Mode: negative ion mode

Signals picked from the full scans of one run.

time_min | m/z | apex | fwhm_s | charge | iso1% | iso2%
0.19 | 250.946 | 3.5e1 | 29 | - | - | -
0.22 | 248.940 | 3.7e1 | 6 | - | - | -
0.22 | 304.788 | 2.8e1 | 20 | - | - | -
0.32 | 158.893 | 3.9e1 | 32 | - | - | -
0.32 | 246.937 | 3.1e1 | 10 | - | - | -
0.39 | 164.892 | 3.9e1 | 16 | - | - | -
0.56 | 248.941 | 3.5e1 | 5 | - | - | -
0.60 | 246.939 | 3.3e1 | 15 | - | - | -
0.61 | 164.896 | 4.5e1 | 19 | - | - | -
0.63 | 161.893 | 3.3e1 | 8 | - | - | -
0.71 | 516.897 | 7.3e2 | 4 | 1 | 53 | -
0.71 | 288.936 | 6.4e2 | 4 | 1 | 27 | 24
0.71 | 402.919 | 6.3e2 | 4 | 1 | 37 | 41
0.71 | 502.921 | 6.1e2 | 4 | - | - | -
0.71 | 274.959 | 5.0e2 | 4 | - | - | -
0.71 | 501.922 | 4.8e2 | 4 | - | - | -
0.71 | 386.941 | 4.6e2 | 4 | - | - | -
0.71 | 532.876 | 3.6e2 | 4 | 1 | 44 | 50
0.71 | 630.880 | 3.6e2 | 4 | - | - | -
0.71 | 418.894 | 2.9e2 | 4 | - | - | -
0.71 | 388.940 | 2.5e2 | 4 | - | - | -
0.71 | 387.943 | 2.3e2 | 4 | - | - | -
0.71 | 548.854 | 9.9e1 | 4 | - | - | -
0.71 | 114.989 | 8.7e1 | 5 | - | - | -
0.71 | 434.873 | 4.5e1 | 4 | - | - | -
0.73 | 174.955 | 1.8e2 | 4 | - | - | -
0.73 | 304.915 | 1.6e2 | 4 | - | - | -
0.73 | 130.984 | 8.7e1 | 5 | - | - | -
0.73 | 146.961 | 6.4e1 | 4 | - | - | -
0.75 | 158.977 | 5.0e2 | 6 | - | - | -
0.85 | 333.060 | 6.7e2 | 5 | - | - | -
0.85 | 195.050 | 5.1e2 | 3 | - | - | -
0.85 | 259.024 | 1.3e2 | 6 | - | - | -
0.85 | 194.941 | 1.1e2 | 3 | - | - | -
0.87 | 565.049 | 1.1e3 | 6 | 1 | 22 | -
0.87 | 603.007 | 2.1e2 | 4 | - | - | -
0.87 | 165.040 | 1.7e2 | 4 | - | - | -
0.87 | 355.094 | 6.0e1 | 4 | - | - | -
0.88 | 162.939 | 1.4e2 | 4 | - | - | -
0.90 | 549.050 | 1.2e2 | 5 | - | - | -
0.92 | 606.076 | 6.7e2 | 7 | 1 | 23 | -
0.92 | 257.896 | 4.0e1 | 6 | - | - | -
0.94 | 1044.240 | 1.6e2 | 5 | - | - | -
0.94 | 179.057 | 1.0e2 | 3 | - | - | -
0.95 | 873.096 | 1.9e3 | 3 | 1 | 35 | 42
0.95 | 911.053 | 1.7e3 | 5 | 1 | 36 | 46
0.95 | 516.003 | 3.3e2 | 3 | - | - | -
0.95 | 437.377 | 2.9e2 | 4 | - | - | -
0.95 | 437.551 | 2.7e2 | 4 | - | - | -
0.95 | 1348.110 | 2.5e2 | 4 | - | - | -
0.95 | 1366.081 | 2.0e2 | 6 | - | - | -
0.95 | 976.194 | 2.0e2 | 4 | - | - | -
0.95 | 915.046 | 2.0e2 | 7 | - | - | -
0.95 | 1372.057 | 1.6e2 | 4 | - | - | -
0.95 | 1310.147 | 1.5e2 | 6 | - | - | -
0.95 | 341.113 | 1.1e2 | 7 | - | - | -
0.95 | 793.142 | 1.0e2 | 5 | - | - | -
0.95 | 895.081 | 9.5e1 | 5 | - | - | -
0.95 | 1369.078 | 7.7e1 | 5 | - | - | -
0.95 | 1019.164 | 6.0e1 | 4 | - | - | -
0.95 | 1337.093 | 6.0e1 | 5 | - | - | -
0.95 | 112.988 | 4.6e1 | 24 | - | - | -
0.97 | 1386.064 | 2.0e2 | 6 | - | - | -
0.97 | 1388.060 | 1.7e2 | 4 | - | - | -
0.97 | 438.549 | 8.3e1 | 7 | - | - | -
0.97 | 694.954 | 3.5e1 | 9 | - | - | -
0.99 | 133.012 | 4.5e2 | 12 | - | - | -
0.99 | 115.003 | 2.5e2 | 13 | - | - | -
0.99 | 571.968 | 2.1e2 | 6 | - | - | -
0.99 | 608.021 | 1.9e2 | 11 | - | - | -
0.99 | 1063.039 | 8.8e1 | 6 | - | - | -
0.99 | 1065.019 | 8.6e1 | 9 | - | - | -
0.99 | 1048.994 | 6.8e1 | 5 | - | - | -
0.99 | 260.896 | 5.1e1 | 5 | - | - | -
0.99 | 572.980 | 4.5e1 | 12 | - | - | -
0.99 | 589.938 | 4.1e1 | 8 | - | - | -
1.00 | 557.935 | 4.9e1 | 10 | - | - | -
1.00 | 617.986 | 4.1e1 | 8 | - | - | -
1.00 | 191.021 | 4.1e1 | 6 | - | - | -
1.00 | 799.968 | 3.0e1 | 9 | - | - | -
1.02 | 565.923 | 2.9e1 | 7 | - | - | -
1.04 | 625.988 | 1.8e2 | 13 | - | - | -
1.04 | 627.983 | 1.0e2 | 10 | 1 | 33 | 34
1.05 | 216.906 | 8.8e1 | 14 | - | - | -
1.05 | 213.907 | 7.0e1 | 11 | - | - | -
1.05 | 611.983 | 3.6e1 | 10 | - | - | -
1.05 | 258.895 | 3.2e1 | 12 | - | - | -
1.07 | 626.984 | 4.4e1 | 10 | - | - | -
1.09 | 214.905 | 6.5e1 | 7 | - | - | -
1.11 | 210.907 | 6.5e1 | 13 | - | - | -
1.11 | 218.909 | 3.8e1 | 12 | - | - | -
1.11 | 212.904 | 3.6e1 | 10 | - | - | -
1.12 | 322.958 | 4.9e1 | 9 | - | - | -
1.12 | 248.946 | 2.9e1 | 7 | - | - | -
1.16 | 436.551 | 3.0e1 | 6 | - | - | -
1.17 | 246.942 | 3.1e1 | 9 | - | - | -
1.17 | 323.029 | 2.8e1 | 6 | - | - | -
1.19 | 175.024 | 1.9e2 | 6 | - | - | -
1.19 | 665.977 | 3.3e1 | 10 | - | - | -
1.21 | 438.250 | 3.6e1 | 5 | - | - | -
